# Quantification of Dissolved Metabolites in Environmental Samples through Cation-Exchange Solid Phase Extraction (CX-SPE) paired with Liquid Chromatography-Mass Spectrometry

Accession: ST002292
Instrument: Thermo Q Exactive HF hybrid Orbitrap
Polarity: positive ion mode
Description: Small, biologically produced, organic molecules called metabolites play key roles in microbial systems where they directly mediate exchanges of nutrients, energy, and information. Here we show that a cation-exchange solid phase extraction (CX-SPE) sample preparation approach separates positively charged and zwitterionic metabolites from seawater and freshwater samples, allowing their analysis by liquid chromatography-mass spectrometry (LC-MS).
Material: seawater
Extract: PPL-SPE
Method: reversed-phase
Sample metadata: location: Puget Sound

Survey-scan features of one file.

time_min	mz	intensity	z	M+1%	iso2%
0.67	516.666	2.6e5	-	-	-
0.67	558.640	2.3e5	-	-	-
0.67	276.789	1.8e5	-	-	-
0.67	798.416	4.5e5	-	-	-
0.67	670.519	4.0e5	-	-	-
0.67	444.674	3.9e5	-	-	-
0.67	620.547	3.9e5	-	-	-
0.67	796.419	3.7e5	-	-	-
0.67	514.669	3.3e5	-	-	-
0.67	502.633	3.1e5	-	-	-
0.67	496.644	3.1e5	-	-	-
0.67	842.398	3.0e5	-	-	-
0.67	728.478	3.0e5	-	-	-
0.67	626.538	3.0e5	-	-	-
0.67	510.621	2.8e5	-	-	-
0.67	767.508	2.8e5	-	-	-
0.67	568.580	2.6e5	-	-	-
0.67	678.504	2.6e5	-	-	-
0.67	794.423	2.5e5	-	-	-
0.67	438.685	2.0e5	-	-	-
0.67	572.628	2.0e5	-	-	-
0.67	684.496	1.9e5	-	-	-
0.67	98.920	1.9e5	-	-	-
0.67	779.485	1.8e5	-	-	-
0.67	777.488	1.8e5	-	-	-
0.68	838.405	3.1e5	-	-	-
0.68	341.798	2.6e5	-	-	-
0.68	223.884	2.2e5	-	-	-
0.68	478.641	1.4e5	-	-	-
0.69	283.840	2.4e5	-	-	-
0.69	281.843	2.4e5	-	-	-
0.69	165.926	2.2e5	-	-	-
0.69	339.801	1.9e5	-	-	-
0.69	225.881	1.8e5	-	-	-
0.69	536.600	1.3e5	-	-	-
0.69	457.716	1.3e5	-	-	-
0.69	343.796	1.2e5	-	-	-
0.69	459.713	1.0e5	-	-	-
0.69	157.170	3.0e5	-	-	-
0.69	122.081	2.8e5	-	-	-
0.69	140.082	1.6e5	-	-	-
0.70	135.066	2.5e5	-	-	-
0.70	534.603	1.8e5	-	-	-
0.70	148.061	3.1e5	-	-	-
0.70	150.113	2.9e5	-	-	-
0.70	360.727	2.9e5	-	-	-
0.70	418.685	2.6e5	-	-	-
0.70	476.644	2.1e5	-	-	-
0.70	362.724	1.4e5	-	-	-
0.70	90.092	1.1e5	-	-	-
0.71	128.980	4.5e5	-	-	-
0.71	101.060	3.9e5	-	-	-
0.71	104.107	3.7e5	-	-	-
0.71	358.729	3.2e5	-	-	-
0.71	244.810	2.0e5	-	-	-
0.71	124.037	1.5e5	-	-	-
0.71	98.985	1.1e5	-	-	-
0.71	135.081	9.5e4	-	-	-
0.71	130.977	9.2e4	-	-	-
0.71	164.128	9.0e4	-	-	-
0.71	138.969	6.9e4	-	-	-
0.71	252.841	6.6e4	-	-	-
0.71	300.771	3.7e5	-	-	-
0.71	119.069	3.5e5	-	-	-
0.71	242.812	2.9e5	-	-	-
0.71	302.768	2.8e5	-	-	-
0.71	416.688	2.5e5	-	-	-
0.71	240.815	2.4e5	-	-	-
0.71	184.854	1.6e5	-	-	-
0.71	182.856	1.5e5	-	-	-
0.71	94.019	1.3e5	-	-	-
0.71	420.683	1.2e5	-	-	-
0.71	130.047	9.5e4	-	-	-
0.71	106.087	9.2e4	-	-	-
0.71	495.060	7.8e4	-	-	-
0.71	96.003	7.8e4	-	-	-
0.71	304.765	7.0e4	-	-	-
0.72	435.105	3.5e5	-	-	-
0.72	266.829	2.6e5	-	-	-
0.72	268.827	2.4e5	-	-	-
0.72	326.785	1.6e5	-	-	-
0.72	324.788	1.4e5	-	-	-
0.72	384.744	1.3e5	-	-	-
0.72	162.113	1.2e5	-	-	-
0.72	493.063	1.2e5	-	-	-
0.72	437.102	1.1e5	-	-	-
0.72	442.702	7.4e4	-	-	-
0.72	249.898	6.6e4	-	-	-
0.72	252.144	6.6e4	-	-	-
0.72	97.029	3.2e5	-	-	-
0.72	134.118	1.4e5	-	-	-
0.72	192.123	7.5e4	-	-	-
0.72	165.920	7.0e4	-	-	-
0.73	166.916	3.1e5	-	-	-
0.73	238.853	1.5e5	-	-	-
0.73	149.023	1.4e5	-	-	-
0.73	214.928	8.4e4	-	-	-
0.73	497.095	7.8e4	-	-	-
0.73	205.947	7.0e4	-	-	-
0.73	306.852	3.4e5	1	22	-
